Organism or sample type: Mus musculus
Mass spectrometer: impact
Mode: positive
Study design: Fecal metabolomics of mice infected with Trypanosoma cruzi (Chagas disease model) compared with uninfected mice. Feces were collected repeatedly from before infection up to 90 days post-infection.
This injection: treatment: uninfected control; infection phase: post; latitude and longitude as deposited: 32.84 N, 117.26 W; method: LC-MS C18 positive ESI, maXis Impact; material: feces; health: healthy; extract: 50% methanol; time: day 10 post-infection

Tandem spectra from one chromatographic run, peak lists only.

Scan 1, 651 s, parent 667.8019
# m/z  rel_int [%]
389.255  14
409.270  18
447.292  23
563.379  13
621.417  20
648.109  100
648.445  86
648.776  43
649.116  25
664.456  15

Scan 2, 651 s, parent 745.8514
# m/z  rel_int [%]
117.097  1
175.137  1
696.810  2
697.149  2
697.474  1
726.159  1
726.489  2
726.832  1
743.511  1
745.842  100

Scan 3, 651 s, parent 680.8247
# m/z  rel_int [%]
505.336  21
677.457  67
677.708  100
677.797  31
677.961  81
678.209  54
678.454  58
678.703  53
678.955  37
679.198  21

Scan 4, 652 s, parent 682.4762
# m/z  rel_int [%]
431.284  1
447.296  1
621.417  1
665.446  1
678.950  1
679.455  1
680.464  1
680.719  1
680.972  1
682.467  100

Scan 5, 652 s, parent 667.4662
# m/z  rel_int [%]
409.273  2
438.287  1
447.292  2
467.307  1
505.334  2
563.374  1
621.418  1
648.111  3
648.446  2
667.457  100

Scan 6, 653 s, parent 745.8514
# m/z  rel_int [%]
99.086  1
447.298  1
467.314  1
497.323  1
682.468  1
696.810  1
697.145  1
697.472  1
726.491  1
745.841  100

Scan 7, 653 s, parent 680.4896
# m/z  rel_int [%]
447.297  22
677.460  87
677.709  100
677.798  21
677.959  75
678.131  21
678.212  56
678.451  53
678.703  37
678.950  29

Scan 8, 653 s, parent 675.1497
# m/z  rel_int [%]
117.095  65
380.249  59
389.254  66
402.264  93
431.280  100
433.279  59
438.290  86
460.303  71
467.312  72
489.320  66

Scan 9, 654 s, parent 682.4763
# m/z  rel_int [%]
373.238  49
389.255  50
402.257  53
447.292  52
505.332  55
621.416  58
679.459  100
680.462  71
680.713  95
680.970  60

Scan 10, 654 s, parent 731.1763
# m/z  rel_int [%]
117.094  46
446.286  60
679.458  43
682.136  77
682.463  100
711.485  69
711.817  68
712.159  61
728.243  48
728.501  59

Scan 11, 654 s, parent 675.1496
# m/z  rel_int [%]
117.095  71
380.247  67
402.260  82
409.268  84
431.279  91
438.291  94
447.294  72
460.301  100
467.309  82
489.323  92

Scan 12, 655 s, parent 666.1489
# m/z  rel_int [%]
389.249  36
438.289  41
447.294  58
467.307  37
505.335  49
621.418  53
662.700  40
662.782  93
663.116  100
663.449  75

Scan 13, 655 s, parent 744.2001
# m/z  rel_int [%]
389.247  20
447.294  27
497.317  21
667.456  22
739.480  23
740.494  100
740.736  19
740.828  86
741.164  95
741.503  46

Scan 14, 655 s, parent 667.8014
# m/z  rel_int [%]
117.094  64
389.249  72
409.265  73
438.285  100
447.291  82
467.307  80
496.330  60
505.333  64
563.371  67
621.416  72

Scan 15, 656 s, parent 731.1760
# m/z  rel_int [%]
117.094  65
409.263  62
417.262  67
438.281  58
475.303  57
505.329  61
667.451  57
679.457  62
682.128  100
682.459  72

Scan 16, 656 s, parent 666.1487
# m/z  rel_int [%]
380.246  84
389.251  100
409.267  82
438.287  88
447.291  100
467.307  72
505.336  78
621.412  89
663.116  98
663.443  74

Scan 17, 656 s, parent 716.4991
# m/z  rel_int [%]
667.454  26
667.786  36
696.799  47
697.132  67
697.472  45
713.975  55
714.223  98
714.479  100
714.729  40
714.968  53

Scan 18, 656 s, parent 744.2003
# m/z  rel_int [%]
439.277  28
468.297  41
497.316  32
526.333  34
667.453  33
682.458  29
740.491  98
740.827  100
741.161  77
741.499  49

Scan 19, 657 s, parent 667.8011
# m/z  rel_int [%]
380.246  62
389.250  72
409.267  93
438.289  100
447.292  92
467.309  64
505.334  63
525.349  59
563.373  64
621.417  76

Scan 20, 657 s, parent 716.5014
# m/z  rel_int [%]
667.790  48
668.126  39
696.801  32
697.141  49
697.478  30
713.976  60
714.233  86
714.481  100
714.729  37
714.969  56

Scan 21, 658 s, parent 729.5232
# m/z  rel_int [%]
175.134  26
467.308  34
505.333  30
682.128  39
682.462  33
725.816  54
726.154  85
726.226  30
726.486  100
726.823  37

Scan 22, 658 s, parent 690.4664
# m/z  rel_int [%]
667.455  93
667.788  100
668.123  81
668.454  31
668.789  13
671.194  6
688.220  8
688.466  10
688.712  11
688.960  12

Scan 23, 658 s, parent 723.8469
# m/z  rel_int [%]
438.287  22
446.288  21
475.308  28
533.347  21
667.454  79
667.790  100
668.123  87
668.454  36
682.457  24
721.481  21

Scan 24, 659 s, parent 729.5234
# m/z  rel_int [%]
117.095  27
438.290  31
447.292  29
504.331  27
563.375  30
725.821  57
726.158  100
726.490  93
726.832  36
727.163  29

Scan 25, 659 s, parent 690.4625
# m/z  rel_int [%]
667.456  84
667.792  100
668.125  71
668.461  37
668.792  14
671.198  7
687.466  7
688.222  5
688.471  12
688.721  8

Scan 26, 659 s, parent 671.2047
# m/z  rel_int [%]
667.457  23
667.792  100
668.126  87
668.461  38
668.795  15
669.129  4
671.197  3

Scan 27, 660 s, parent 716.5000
# m/z  rel_int [%]
409.266  1
482.315  1
667.794  1
668.124  1
713.982  2
714.232  2
714.482  2
714.734  1
714.976  1
716.490  100

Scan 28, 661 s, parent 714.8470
# m/z  rel_int [%]
117.093  49
419.262  47
424.271  47
447.292  59
482.313  53
667.457  100
667.793  93
668.122  55
711.482  53
711.817  70

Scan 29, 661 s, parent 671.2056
# m/z  rel_int [%]
667.457  24
667.791  100
668.125  87
668.460  39
668.794  16
669.128  5
671.197  3

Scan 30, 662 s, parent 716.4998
# m/z  rel_int [%]
438.286  44
447.295  49
467.312  39
667.790  49
668.126  39
679.459  46
713.982  71
714.233  100
714.483  82
714.734  58

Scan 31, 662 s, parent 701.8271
# m/z  rel_int [%]
115.078  30
681.948  29
682.129  81
682.465  100
682.801  52
698.971  54
699.225  74
699.475  67
699.727  59
699.979  33

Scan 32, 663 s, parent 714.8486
# m/z  rel_int [%]
424.276  98
438.288  74
447.293  74
453.295  79
467.309  71
511.331  79
667.456  97
667.794  100
709.466  75
711.815  73

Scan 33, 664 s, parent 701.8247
# m/z  rel_int [%]
409.271  1
438.287  1
682.135  3
682.466  2
682.802  2
698.975  2
699.231  3
699.476  3
699.735  2
701.815  100

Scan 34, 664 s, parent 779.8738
# m/z  rel_int [%]
115.080  1
460.306  1
668.126  1
716.155  2
716.492  2
716.823  2
730.825  1
731.165  1
737.507  1
779.865  100

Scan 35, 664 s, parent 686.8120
# m/z  rel_int [%]
409.270  4
667.458  42
667.792  48
668.127  27
668.463  10
671.196  7
683.139  10
683.468  12
683.799  4
686.804  100

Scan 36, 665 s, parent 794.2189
# m/z  rel_int [%]
99.084  50
157.125  58
447.293  50
467.308  60
701.485  44
716.158  81
716.489  100
716.825  74
731.168  57
780.194  45

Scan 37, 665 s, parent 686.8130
# m/z  rel_int [%]
117.096  2
389.255  2
667.458  24
667.791  23
668.128  11
668.465  5
671.711  2
683.135  5
683.472  3
686.806  100

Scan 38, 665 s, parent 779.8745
# m/z  rel_int [%]
409.271  1
701.811  1
716.153  1
716.488  2
717.157  1
730.829  1
764.852  1
765.191  1
776.191  1
779.865  100

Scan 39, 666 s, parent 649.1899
# m/z  rel_int [%]
175.136  2
389.263  2
409.269  2
453.295  2
483.309  3
496.830  2
645.686  2
645.933  3
647.444  4
649.185  100

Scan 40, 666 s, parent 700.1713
# m/z  rel_int [%]
438.290  38
447.294  39
460.304  35
467.309  35
696.716  62
696.809  42
696.967  100
697.143  58
697.210  37
697.475  40

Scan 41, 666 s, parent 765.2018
# m/z  rel_int [%]
701.487  1
701.819  2
716.153  3
716.497  2
716.823  2
745.518  1
762.018  1
762.271  1
762.758  1
765.191  100

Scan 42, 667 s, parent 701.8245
# m/z  rel_int [%]
117.095  1
389.255  1
431.284  1
438.290  1
467.311  1
489.326  1
698.977  1
699.229  1
699.473  1
701.816  100

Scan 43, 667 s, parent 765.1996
# m/z  rel_int [%]
497.327  1
701.481  1
701.818  1
716.157  2
716.496  2
716.824  1
761.503  1
761.764  1
762.018  1
765.190  100

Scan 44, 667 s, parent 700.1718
# m/z  rel_int [%]
389.251  36
460.305  36
467.312  48
621.421  40
696.463  38
696.718  93
696.968  100
697.146  35
697.218  70
697.468  43

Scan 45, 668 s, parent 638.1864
# m/z  rel_int [%]
115.078  2
216.926  2
475.313  2
482.317  2
490.317  2
533.351  2
634.670  2
635.417  3
636.444  2
638.178  100

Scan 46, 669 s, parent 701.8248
# m/z  rel_int [%]
431.285  1
433.282  1
438.292  1
447.294  1
460.304  1
489.325  1
679.466  1
699.231  1
699.476  1
701.816  100

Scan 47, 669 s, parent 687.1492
# m/z  rel_int [%]
389.254  1
409.269  1
438.290  1
447.293  1
467.311  1
667.459  2
667.792  2
679.463  1
685.460  2
687.140  100

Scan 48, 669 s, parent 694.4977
# m/z  rel_int [%]
375.237  53
402.260  65
431.283  41
438.296  51
467.310  52
489.325  63
691.971  67
692.222  59
692.472  100
692.727  46

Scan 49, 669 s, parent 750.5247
# m/z  rel_int [%]
157.127  1
447.296  1
701.486  3
701.819  4
702.150  2
730.831  1
731.143  1
731.498  1
747.511  1
750.514  100

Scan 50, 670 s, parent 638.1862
# m/z  rel_int [%]
89.066  1
216.921  1
410.256  1
447.281  1
504.326  2
519.339  2
634.672  1
634.915  2
635.433  2
638.177  100

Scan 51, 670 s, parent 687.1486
# m/z  rel_int [%]
409.271  2
438.290  1
447.294  1
467.314  1
496.331  1
505.339  1
621.422  1
679.462  1
685.456  2
687.141  100

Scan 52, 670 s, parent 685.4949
# m/z  rel_int [%]
409.270  46
438.293  47
447.295  63
496.333  47
505.337  50
679.461  58
681.958  42
682.205  49
682.464  100
682.800  42

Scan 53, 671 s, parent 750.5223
# m/z  rel_int [%]
175.139  1
409.274  1
417.273  1
686.812  1
687.138  1
701.477  2
701.816  3
702.147  1
747.256  1
750.515  100

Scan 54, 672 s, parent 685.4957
# m/z  rel_int [%]
389.253  75
409.269  92
438.288  87
447.295  98
467.311  100
496.335  83
505.338  91
621.419  78
679.462  96
682.467  96

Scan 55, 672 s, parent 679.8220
# m/z  rel_int [%]
380.250  58
389.253  55
409.269  92
409.771  49
438.291  100
438.794  47
447.297  87
467.310  89
496.331  70
525.355  43

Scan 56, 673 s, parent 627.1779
# m/z  rel_int [%]
158.967  2
548.365  2
624.415  2
624.457  2
624.958  4
625.445  2
627.171  100

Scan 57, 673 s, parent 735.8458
# m/z  rel_int [%]
409.271  2
686.803  4
687.143  6
687.477  5
687.802  2
716.160  4
716.493  3
716.823  2
732.826  2
735.840  100

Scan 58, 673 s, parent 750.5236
# m/z  rel_int [%]
409.271  1
417.267  1
505.338  1
679.459  1
686.803  1
687.143  1
701.480  1
701.813  1
702.146  1
750.515  100

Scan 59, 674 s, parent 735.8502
# m/z  rel_int [%]
117.095  1
424.276  1
438.297  1
686.805  3
687.141  4
687.480  3
716.157  1
716.497  1
716.831  1
735.839  100

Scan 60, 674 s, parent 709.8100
# m/z  rel_int [%]
686.806  90
687.141  100
687.474  74
687.810  33
688.142  16
706.488  6
707.471  17
707.722  19
707.972  16
708.225  14
